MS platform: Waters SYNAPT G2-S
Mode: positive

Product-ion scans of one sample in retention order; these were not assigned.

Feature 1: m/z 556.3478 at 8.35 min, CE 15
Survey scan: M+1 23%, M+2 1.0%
535.3309 / 1
556.3480 / 100

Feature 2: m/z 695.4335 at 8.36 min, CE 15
694.9147 / 1
695.4334 / 100
695.7440 / 1
695.7634 / 4
695.8944 / 1

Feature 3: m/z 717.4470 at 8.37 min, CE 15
226.2558 / 3
717.4469 / 100

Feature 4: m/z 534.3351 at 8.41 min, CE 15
475.2391 / 1
534.3351 / 100

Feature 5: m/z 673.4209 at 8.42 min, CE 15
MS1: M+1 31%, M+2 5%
672.0720 / 1
672.4114 / 1
673.4206 / 100

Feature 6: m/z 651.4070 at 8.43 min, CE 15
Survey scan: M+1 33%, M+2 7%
205.1828 / 1
651.4073 / 100

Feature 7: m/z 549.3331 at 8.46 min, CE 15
184.0735 / 1
195.0020 / 2
407.2610 / 3
438.9515 / 2
482.8516 / 3
505.2353 / 3
506.2342 / 2
520.3164 / 2
520.6480 / 1
521.7862 / 1
530.7375 / 1
535.0686 / 1
545.3241 / 1
549.3350 / 100

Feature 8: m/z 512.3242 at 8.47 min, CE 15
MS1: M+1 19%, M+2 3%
104.1073 / 1
457.2314 / 3
491.2965 / 1
512.3216 / 100

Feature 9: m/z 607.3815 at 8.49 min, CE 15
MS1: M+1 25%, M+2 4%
327.6617 / 1
607.3815 / 100

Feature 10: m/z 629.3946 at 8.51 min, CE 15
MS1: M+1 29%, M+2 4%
628.0537 / 1
628.3888 / 1
629.3953 / 100

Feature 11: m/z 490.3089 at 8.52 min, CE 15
86.0962 / 1
125.0017 / 1
154.0450 / 1
184.0742 / 3
251.0392 / 1
424.2908 / 1
481.8940 / 1
490.3088 / 100

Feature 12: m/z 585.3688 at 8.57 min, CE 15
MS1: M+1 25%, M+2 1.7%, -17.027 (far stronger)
584.0198 / 1
584.6851 / 1
585.3695 / 100

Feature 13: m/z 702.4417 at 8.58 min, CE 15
184.0730 / 1
702.4414 / 100

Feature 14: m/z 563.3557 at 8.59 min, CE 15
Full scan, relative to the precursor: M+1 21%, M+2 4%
104.1070 / 16
146.9821 / 4
383.2560 / 3
463.2212 / 2
507.2468 / 100
508.2495 / 13
563.3558 / 98

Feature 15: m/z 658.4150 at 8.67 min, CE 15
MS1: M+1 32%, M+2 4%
637.0568 / 1
658.4148 / 100

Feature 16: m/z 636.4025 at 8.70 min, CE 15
635.4312 / 2
636.0555 / 1
636.4018 / 100
636.4370 / 1
636.6360 / 1
636.7253 / 15

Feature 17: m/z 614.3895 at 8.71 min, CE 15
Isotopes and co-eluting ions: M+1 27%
614.3896 / 100

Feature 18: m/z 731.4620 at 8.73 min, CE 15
730.1175 / 1
730.4474 / 2
730.7678 / 1
730.9457 / 1
731.4628 / 100

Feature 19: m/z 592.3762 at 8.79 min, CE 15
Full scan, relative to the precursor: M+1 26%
591.8722 / 1
592.3204 / 1
592.3756 / 100
592.4099 / 1
592.6141 / 1
592.6988 / 20
592.7604 / 1

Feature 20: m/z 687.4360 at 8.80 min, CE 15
686.0843 / 1
686.4160 / 1
687.4354 / 100
687.6711 / 1

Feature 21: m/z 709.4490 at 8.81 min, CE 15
708.4333 / 1
708.9365 / 1
709.4485 / 100
709.4941 / 1
709.5101 / 1
709.7770 / 7

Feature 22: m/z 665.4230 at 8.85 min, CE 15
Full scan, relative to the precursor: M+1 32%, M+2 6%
665.4233 / 100
665.7516 / 1

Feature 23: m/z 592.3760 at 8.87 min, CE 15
398.3835 / 1
427.1997 / 1
527.2861 / 1
533.2664 / 1
545.4208 / 1
551.4301 / 1
563.3349 / 1
569.6635 / 1
569.6795 / 1
574.3500 / 1
577.5989 / 1
578.1545 / 1
578.3553 / 1
592.3766 / 100

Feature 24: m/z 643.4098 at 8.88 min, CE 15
641.7328 / 1
643.4102 / 100

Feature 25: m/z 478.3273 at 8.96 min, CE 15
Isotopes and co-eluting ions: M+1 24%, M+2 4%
95.0840 / 21
134.0576 / 32
159.1143 / 30
163.0122 / 20
163.0157 / 41
184.8892 / 25
238.9963 / 26
301.2214 / 37
365.2080 / 22
404.2350 / 34
426.1742 / 25
433.3834 / 25
454.7860 / 40
478.3238 / 100

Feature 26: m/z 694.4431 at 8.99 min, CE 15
693.4354 / 1
694.0957 / 2
694.4432 / 100
694.5912 / 1
694.7650 / 3

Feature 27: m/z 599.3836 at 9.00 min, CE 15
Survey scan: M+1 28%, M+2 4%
597.7116 / 1
599.3842 / 100

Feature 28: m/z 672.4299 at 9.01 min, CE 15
658.9067 / 1
672.4310 / 100

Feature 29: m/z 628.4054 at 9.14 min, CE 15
627.3790 / 1
627.5499 / 1
627.7866 / 1
627.9709 / 1
628.1845 / 1
628.3743 / 2
628.4051 / 100
628.4539 / 1
628.5752 / 1

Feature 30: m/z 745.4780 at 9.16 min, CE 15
89.0598 / 2
659.0696 / 1
675.4001 / 1
684.1743 / 1
725.4352 / 1
725.4563 / 2
727.9463 / 1
730.0701 / 2
733.8784 / 1
734.4504 / 2
735.4283 / 1
736.9609 / 1
737.4653 / 2
745.4780 / 100

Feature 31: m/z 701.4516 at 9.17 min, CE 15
89.0598 / 1
184.0717 / 1
184.0760 / 1
245.1508 / 1
680.4167 / 1
680.6674 / 1
687.6827 / 1
691.7613 / 1
701.4524 / 100

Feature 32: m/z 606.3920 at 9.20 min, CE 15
184.0753 / 1
442.2131 / 1
580.8499 / 1
590.6600 / 1
593.8364 / 1
594.9783 / 1
595.4167 / 1
598.0381 / 1
604.2511 / 1
606.3915 / 100

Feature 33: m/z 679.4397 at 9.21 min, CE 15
89.0588 / 2
133.0872 / 1
397.9004 / 1
597.3239 / 1
605.5958 / 1
612.1370 / 1
631.6646 / 1
653.3897 / 1
661.4504 / 1
661.9180 / 1
676.1786 / 1
676.2343 / 1
679.4390 / 100

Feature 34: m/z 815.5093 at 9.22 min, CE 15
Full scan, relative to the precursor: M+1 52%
89.0611 / 1
133.0877 / 1
184.0739 / 1
501.6925 / 1
729.3934 / 1
752.9822 / 1
759.4500 / 1
775.9332 / 1
791.1292 / 1
793.1082 / 1
793.9969 / 1
798.2885 / 1
815.5091 / 100

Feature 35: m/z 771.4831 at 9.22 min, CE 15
685.3741 / 2
771.4837 / 100

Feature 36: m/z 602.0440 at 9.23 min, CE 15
104.0814 / 3
247.2085 / 5
399.7487 / 4
412.2303 / 3
446.9133 / 3
528.3315 / 3
565.1417 / 3
576.3691 / 3
578.0194 / 6
579.0288 / 3
585.8604 / 3
586.4537 / 4
588.3495 / 3
602.0451 / 100

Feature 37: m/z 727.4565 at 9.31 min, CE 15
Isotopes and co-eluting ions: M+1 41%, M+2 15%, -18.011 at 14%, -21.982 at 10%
89.0611 / 2
147.1013 / 2
475.2865 / 2
587.8537 / 1
660.8343 / 1
680.4290 / 2
688.0927 / 2
698.2538 / 2
712.6483 / 2
713.4314 / 2
715.8420 / 1
717.0000 / 2
719.5923 / 1
727.4554 / 100

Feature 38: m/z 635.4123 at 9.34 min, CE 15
89.0605 / 1
271.1551 / 1
433.9643 / 1
467.4642 / 2
474.2884 / 1
592.0524 / 1
592.7717 / 1
604.3743 / 1
610.5488 / 1
619.0936 / 1
627.2146 / 1
633.3428 / 1
633.7960 / 1
635.4135 / 100

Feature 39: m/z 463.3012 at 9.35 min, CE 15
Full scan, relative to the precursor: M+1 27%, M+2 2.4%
143.0029 / 1
172.0715 / 1
195.0843 / 1
279.0729 / 1
294.3271 / 1
337.1610 / 2
366.1525 / 1
372.8643 / 1
377.1921 / 1
406.1742 / 1
416.8333 / 1
430.7332 / 1
457.0936 / 1
463.3011 / 100

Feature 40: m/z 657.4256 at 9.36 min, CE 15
89.0604 / 2
470.2843 / 1
485.3275 / 1
534.3334 / 2
621.9797 / 1
622.3842 / 1
636.7391 / 1
642.6320 / 1
646.8920 / 1
647.6796 / 3
649.2282 / 3
649.6398 / 1
655.7520 / 2
657.4244 / 100

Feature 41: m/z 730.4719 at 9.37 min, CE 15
89.0607 / 3
133.0866 / 2
563.0896 / 2
654.8197 / 1
686.5906 / 1
693.7145 / 1
706.0001 / 3
716.4533 / 2
716.6955 / 1
719.7708 / 3
720.1185 / 1
725.2160 / 2
728.8375 / 1
730.4716 / 100

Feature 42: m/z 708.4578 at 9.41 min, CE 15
133.0852 / 1
610.3738 / 1
652.9585 / 1
674.6926 / 1
674.8000 / 1
677.8167 / 1
688.0931 / 2
691.1730 / 2
695.6324 / 2
696.1927 / 1
698.1002 / 2
698.2498 / 2
704.9228 / 2
708.4592 / 100

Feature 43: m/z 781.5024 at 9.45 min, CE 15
184.0738 / 9
599.4942 / 3
600.5039 / 3
630.6684 / 2
646.3852 / 2
723.4898 / 5
756.2973 / 3
761.9758 / 3
763.9766 / 2
769.2642 / 2
771.8710 / 3
773.6305 / 2
774.1077 / 2
781.5074 / 100

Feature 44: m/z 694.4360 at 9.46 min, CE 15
89.0592 / 12
199.0949 / 7
491.2919 / 8
524.5647 / 12
561.1628 / 7
680.6104 / 9
680.8117 / 7
681.4182 / 7
682.6976 / 7
683.7493 / 9
683.8146 / 7
684.0225 / 7
694.4261 / 35
694.4407 / 100

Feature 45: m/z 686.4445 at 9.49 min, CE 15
89.0606 / 5
347.1952 / 2
465.2942 / 2
568.0145 / 2
644.0552 / 2
646.3102 / 2
653.3987 / 2
666.3828 / 3
666.6929 / 2
669.7881 / 2
670.3805 / 2
679.6077 / 2
681.6513 / 3
686.4442 / 100

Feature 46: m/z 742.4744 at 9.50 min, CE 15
89.0598 / 11
485.0822 / 5
522.0993 / 4
610.4834 / 6
634.5243 / 4
647.8275 / 5
673.0724 / 5
702.4482 / 5
708.4601 / 6
726.5241 / 9
730.6533 / 5
731.9505 / 5
734.1179 / 4
742.4647 / 100

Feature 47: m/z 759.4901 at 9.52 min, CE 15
86.0968 / 12
89.0609 / 3
124.9996 / 4
133.0858 / 4
184.0734 / 99
185.0751 / 5
637.3828 / 3
663.4115 / 3
711.4533 / 3
726.9521 / 3
747.6680 / 4
748.0611 / 6
757.4804 / 3
759.4942 / 100

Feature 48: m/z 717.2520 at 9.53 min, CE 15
89.0598 / 66
133.0861 / 51
428.4661 / 37
567.5895 / 38
665.2184 / 49
667.0824 / 55
702.1923 / 63
704.0284 / 67
707.6047 / 38
708.8695 / 51
710.0110 / 37
712.4366 / 61
715.4684 / 100
715.6353 / 38

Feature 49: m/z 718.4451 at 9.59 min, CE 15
89.0603 / 10
692.0413 / 8
697.9250 / 8
701.4312 / 9
704.2355 / 10
706.4484 / 9
706.6522 / 11
707.4409 / 9
707.9451 / 8
709.7851 / 11
710.5386 / 9
716.7036 / 9
716.9335 / 14
718.4371 / 100

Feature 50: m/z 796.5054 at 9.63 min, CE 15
89.0602 / 36
708.0275 / 18
723.4567 / 22
746.5059 / 27
753.0368 / 18
761.6993 / 16
763.4609 / 18
768.2656 / 16
769.7416 / 16
782.6765 / 17
785.5619 / 18
791.2074 / 24
793.0355 / 23
796.5031 / 100

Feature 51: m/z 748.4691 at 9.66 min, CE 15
89.0591 / 26
572.6727 / 12
607.3718 / 11
612.1160 / 14
621.3737 / 13
678.4161 / 13
683.8325 / 15
702.4398 / 12
724.2066 / 13
729.1232 / 13
731.1938 / 12
731.8696 / 13
736.4467 / 25
748.4586 / 100

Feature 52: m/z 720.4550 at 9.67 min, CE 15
89.0599 / 28
373.2032 / 32
373.2115 / 100
621.3748 / 16
680.4193 / 16
683.0740 / 16
692.5916 / 22
692.7566 / 25
697.7097 / 26
705.4271 / 17
706.8166 / 17
712.2757 / 20
717.4320 / 15
720.4573 / 42

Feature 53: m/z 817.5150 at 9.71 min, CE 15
409.2462 / 9
738.7998 / 10
767.8696 / 9
788.2993 / 11
791.8879 / 14
794.6193 / 11
800.6427 / 11
806.8911 / 10
807.6553 / 10
809.4968 / 23
815.7628 / 11
815.9468 / 10
816.0121 / 21
817.5237 / 100

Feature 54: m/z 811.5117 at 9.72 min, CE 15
89.0602 / 7
184.0731 / 32
730.4708 / 6
739.4647 / 5
768.8817 / 5
780.2786 / 5
784.8831 / 5
788.4924 / 9
794.6865 / 6
797.2636 / 5
797.4954 / 6
801.3068 / 5
809.8091 / 5
811.5068 / 100

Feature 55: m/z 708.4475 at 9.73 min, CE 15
89.0601 / 53
133.0844 / 85
677.4177 / 77
681.4081 / 61
683.4279 / 90
690.0063 / 58
694.6309 / 56
695.0314 / 59
695.4380 / 62
698.2276 / 82
699.1545 / 65
699.5472 / 58
700.2783 / 57
708.4529 / 100

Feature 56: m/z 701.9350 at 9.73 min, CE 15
89.0597 / 33
184.0735 / 78
242.8806 / 26
512.3065 / 27
564.3478 / 51
674.9072 / 30
678.5621 / 41
680.4253 / 41
683.9194 / 28
687.4373 / 30
692.6047 / 35
693.2654 / 27
694.3200 / 26
701.9376 / 100

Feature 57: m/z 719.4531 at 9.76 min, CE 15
133.0865 / 7
633.4000 / 8
669.4018 / 8
674.4053 / 8
685.5895 / 7
692.6033 / 9
699.5719 / 8
702.1953 / 9
706.2224 / 10
709.7629 / 8
709.9375 / 17
710.1078 / 8
717.7455 / 10
719.4452 / 100

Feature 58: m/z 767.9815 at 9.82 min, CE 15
465.9596 / 14
664.9135 / 17
706.8481 / 13
720.9576 / 16
744.1243 / 14
746.9546 / 17
753.9546 / 21
754.0632 / 24
756.1293 / 15
756.4714 / 26
756.8657 / 19
758.6362 / 23
758.7952 / 19
767.9828 / 100

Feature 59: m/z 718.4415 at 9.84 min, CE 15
577.9561 / 20
626.0984 / 20
680.0743 / 20
695.2922 / 42
698.6802 / 25
701.7130 / 21
703.4366 / 22
706.4402 / 26
706.6304 / 23
706.8875 / 24
708.2559 / 20
710.4461 / 27
716.9394 / 21
718.4370 / 100

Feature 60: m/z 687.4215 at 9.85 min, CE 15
492.4104 / 15
504.3064 / 29
514.8192 / 23
571.3566 / 20
633.1427 / 17
653.5926 / 15
667.4228 / 15
672.6713 / 26
674.4178 / 17
678.4254 / 15
683.2886 / 15
683.8107 / 19
685.7564 / 18
687.4182 / 100

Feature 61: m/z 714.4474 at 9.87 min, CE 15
89.0595 / 100
131.1084 / 34
402.2303 / 34
455.2640 / 45
513.9766 / 37
614.6375 / 34
622.0450 / 42
635.4261 / 35
655.0312 / 44
665.0667 / 41
669.4100 / 40
689.1335 / 51
704.7513 / 40
714.4554 / 81

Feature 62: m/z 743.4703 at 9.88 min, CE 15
446.6682 / 24
490.3009 / 21
581.3499 / 20
592.8761 / 25
621.4813 / 100
622.3919 / 28
622.4897 / 66
648.1466 / 19
649.7480 / 22
652.5413 / 30
722.6015 / 21
732.8625 / 25
741.8533 / 24
743.4652 / 83

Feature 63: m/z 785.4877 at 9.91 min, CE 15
86.0967 / 11
184.0736 / 100
185.0774 / 14
186.0761 / 7
591.8679 / 10
735.0179 / 12
753.2892 / 7
753.4587 / 8
771.4683 / 14
772.9705 / 7
774.0810 / 11
774.2884 / 9
777.1552 / 7
785.4844 / 73

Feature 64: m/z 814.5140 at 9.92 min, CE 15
184.0725 / 15
731.7840 / 11
744.4519 / 20
771.4771 / 14
783.4923 / 20
791.5037 / 14
797.4945 / 32
800.5065 / 21
803.0931 / 11
803.4975 / 12
805.5421 / 12
805.9345 / 18
812.5131 / 14
814.5063 / 100

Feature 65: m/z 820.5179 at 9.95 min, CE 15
89.0589 / 6
589.0858 / 7
620.5745 / 6
761.4418 / 15
770.9648 / 5
783.4781 / 6
785.9048 / 6
790.1207 / 8
794.3181 / 5
809.0943 / 14
809.4924 / 11
818.6862 / 5
819.0172 / 8
820.5145 / 100

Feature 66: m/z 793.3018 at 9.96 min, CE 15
502.9384 / 67
727.2447 / 39
731.0872 / 40
739.4779 / 39
758.9851 / 74
760.7943 / 58
767.2207 / 51
775.5737 / 37
782.6523 / 43
782.7681 / 41
786.0521 / 41
791.5035 / 48
791.6971 / 100
793.3115 / 82

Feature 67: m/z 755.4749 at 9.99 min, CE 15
89.0602 / 50
184.0724 / 41
315.9911 / 33
597.8687 / 34
618.8005 / 40
620.1635 / 47
733.4710 / 32
743.8051 / 41
744.2471 / 33
745.0625 / 59
745.9682 / 34
746.4708 / 42
746.5735 / 67
755.4820 / 100

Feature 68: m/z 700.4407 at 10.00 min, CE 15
89.0591 / 15
481.1237 / 9
627.2562 / 9
666.5818 / 9
676.1724 / 14
687.1840 / 9
688.8212 / 14
689.0289 / 25
689.4370 / 10
690.1013 / 9
690.5861 / 9
692.0485 / 9
694.4293 / 8
700.4353 / 100

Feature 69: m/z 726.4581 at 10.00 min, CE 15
518.0160 / 81
641.0719 / 59
659.1749 / 68
688.8416 / 81
690.2524 / 60
697.5972 / 59
698.1070 / 73
703.4312 / 81
712.2461 / 67
712.4451 / 68
715.4336 / 83
716.1387 / 100
717.1108 / 64
724.9239 / 74

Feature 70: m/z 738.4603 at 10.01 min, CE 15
89.0593 / 5
517.5057 / 6
689.0422 / 7
718.1559 / 4
721.0295 / 4
721.4418 / 4
723.6116 / 4
725.8112 / 5
726.8521 / 9
727.0518 / 4
727.2622 / 4
727.4330 / 6
727.6625 / 6
738.4620 / 100

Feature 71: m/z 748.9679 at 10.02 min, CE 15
433.6875 / 18
629.8586 / 23
712.4385 / 22
715.4521 / 22
715.8437 / 20
721.4483 / 18
733.0510 / 19
737.4352 / 19
738.6519 / 23
738.9562 / 48
739.1146 / 18
740.9536 / 27
747.2753 / 31
748.9596 / 100

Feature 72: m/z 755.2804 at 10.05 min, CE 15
607.8671 / 54
682.8229 / 57
698.1725 / 52
705.4330 / 47
735.4516 / 52
741.4516 / 45
744.6442 / 45
745.0581 / 47
753.4590 / 100
753.6270 / 98
753.6445 / 68
753.6664 / 66
753.7147 / 53
755.2899 / 52

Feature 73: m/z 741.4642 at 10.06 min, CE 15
590.5543 / 10
634.8047 / 11
671.8605 / 10
690.1071 / 10
707.0953 / 9
717.7850 / 12
719.9426 / 9
721.0666 / 11
725.9485 / 13
729.4675 / 16
729.8750 / 13
731.4510 / 11
732.1127 / 12
741.4586 / 100

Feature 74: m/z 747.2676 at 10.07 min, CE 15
494.9659 / 9
688.6479 / 10
699.9325 / 11
702.2725 / 10
708.9496 / 10
715.7186 / 11
724.1179 / 10
735.6561 / 15
736.1556 / 9
738.7947 / 13
738.9456 / 9
739.2805 / 10
745.4658 / 10
747.2726 / 100

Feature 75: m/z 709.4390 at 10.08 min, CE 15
432.2579 / 5
500.4999 / 4
558.0162 / 4
589.3557 / 4
663.9000 / 5
673.6025 / 4
691.4240 / 5
698.4352 / 5
699.9360 / 6
700.1344 / 4
706.5140 / 5
707.7735 / 4
707.8478 / 6
709.4416 / 100

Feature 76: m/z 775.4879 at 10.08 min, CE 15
89.0601 / 11
186.1231 / 10
653.3964 / 12
709.4446 / 12
720.3417 / 13
723.9575 / 13
741.8574 / 14
748.6249 / 12
753.8063 / 10
759.2930 / 10
770.7682 / 12
773.8590 / 10
773.9250 / 12
775.4832 / 100

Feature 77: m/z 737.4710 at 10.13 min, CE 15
133.0859 / 49
551.9398 / 45
597.0345 / 44
621.3899 / 44
685.0851 / 57
687.4326 / 60
701.2382 / 51
703.2983 / 44
704.5523 / 56
721.9678 / 43
725.0475 / 42
732.4463 / 43
737.4685 / 100
737.4802 / 85

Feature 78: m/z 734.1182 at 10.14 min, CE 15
573.9253 / 30
685.5916 / 30
691.4355 / 36
691.9229 / 27
698.1989 / 31
702.4021 / 38
709.2426 / 35
709.4381 / 28
721.0608 / 38
721.6013 / 31
724.2802 / 52
725.2899 / 29
734.1102 / 50
734.1234 / 100

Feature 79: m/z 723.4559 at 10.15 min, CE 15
89.0593 / 54
343.7169 / 37
690.0995 / 39
691.3607 / 44
692.0331 / 38
702.4380 / 35
702.8240 / 38
709.2423 / 38
712.4332 / 49
712.6003 / 46
713.0343 / 34
714.2719 / 36
715.5399 / 35
723.4542 / 100

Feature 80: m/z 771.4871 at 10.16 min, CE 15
544.7040 / 70
552.8391 / 55
584.1517 / 52
704.2242 / 71
704.5853 / 53
743.9573 / 53
746.1328 / 54
746.4643 / 56
747.0322 / 57
753.4606 / 66
753.9531 / 74
756.4799 / 61
759.0795 / 100
760.8063 / 55

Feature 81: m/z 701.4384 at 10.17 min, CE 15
89.0593 / 32
473.6919 / 29
571.1046 / 34
579.7288 / 43
611.8747 / 29
676.1268 / 44
677.6116 / 29
678.2454 / 42
689.9272 / 36
690.0938 / 29
691.4265 / 36
693.2509 / 32
699.7531 / 30
701.4448 / 100

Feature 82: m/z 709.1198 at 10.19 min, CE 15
500.7990 / 63
548.5391 / 58
584.8571 / 80
651.8983 / 71
665.4182 / 63
667.7376 / 60
668.4122 / 67
675.2568 / 86
676.5527 / 72
684.5701 / 59
685.7584 / 83
699.2421 / 71
699.8595 / 76
702.0668 / 100

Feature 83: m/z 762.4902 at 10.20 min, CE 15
475.2928 / 41
652.9932 / 41
674.7819 / 43
729.8506 / 46
730.7081 / 45
734.8704 / 69
739.4666 / 41
748.6328 / 48
750.2750 / 59
750.4675 / 100
751.4723 / 53
753.2360 / 43
754.2159 / 45
759.9682 / 56

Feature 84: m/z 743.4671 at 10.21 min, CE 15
554.7343 / 34
707.7347 / 39
709.2446 / 39
709.4392 / 38
712.2430 / 52
729.4417 / 49
729.8608 / 84
730.4703 / 40
730.6379 / 37
732.6625 / 38
733.7891 / 60
733.9661 / 91
734.4771 / 36
743.4735 / 100

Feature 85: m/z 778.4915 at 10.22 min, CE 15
89.0592 / 28
591.3254 / 15
645.0934 / 17
716.9320 / 21
722.6111 / 20
738.4593 / 15
743.2073 / 17
766.1423 / 16
766.3122 / 29
767.6750 / 16
768.0828 / 18
768.2502 / 19
770.4875 / 15
778.4903 / 100

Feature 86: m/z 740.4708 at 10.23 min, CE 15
89.0604 / 100
432.2566 / 58
509.5661 / 64
546.0798 / 61
669.1671 / 55
692.1060 / 63
704.7674 / 57
708.4778 / 78
728.5587 / 72
736.6221 / 88
738.3358 / 73
738.7612 / 62
738.8078 / 65
738.9516 / 92

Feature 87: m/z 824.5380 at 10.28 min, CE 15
724.2801 / 28
750.1368 / 18
755.0474 / 17
765.4791 / 21
766.4752 / 16
777.2317 / 18
785.1461 / 17
791.8868 / 29
804.3317 / 17
808.5089 / 26
812.0869 / 24
812.9802 / 22
822.2020 / 18
824.5419 / 100

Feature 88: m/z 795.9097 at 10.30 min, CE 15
461.2720 / 100
497.3002 / 52
497.7975 / 61
526.5638 / 49
639.1972 / 54
705.7111 / 71
763.6477 / 78
765.4750 / 71
765.8074 / 62
770.4876 / 70
772.4806 / 59
777.2674 / 56
783.0660 / 77
795.9009 / 81

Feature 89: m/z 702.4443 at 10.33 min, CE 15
89.0593 / 54
463.6632 / 56
521.9047 / 44
583.7820 / 44
624.4236 / 45
651.4149 / 54
665.6211 / 58
666.0916 / 60
677.4358 / 61
685.4453 / 71
688.8276 / 98
691.6426 / 52
699.1811 / 52
702.4429 / 100

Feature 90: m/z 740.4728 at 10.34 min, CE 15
322.2018 / 61
512.2885 / 72
553.1267 / 75
596.8655 / 81
636.9899 / 66
641.1090 / 62
692.7708 / 99
703.6446 / 98
718.2948 / 80
718.7823 / 67
724.4536 / 100
726.9559 / 94
728.8234 / 92
740.4662 / 70

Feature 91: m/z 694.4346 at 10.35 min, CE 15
417.2403 / 5
470.4663 / 7
485.9680 / 5
524.6452 / 5
616.7364 / 5
626.3942 / 6
642.4008 / 6
653.4236 / 5
672.1945 / 5
680.2256 / 5
683.2071 / 5
684.4158 / 5
684.7513 / 6
694.4406 / 100
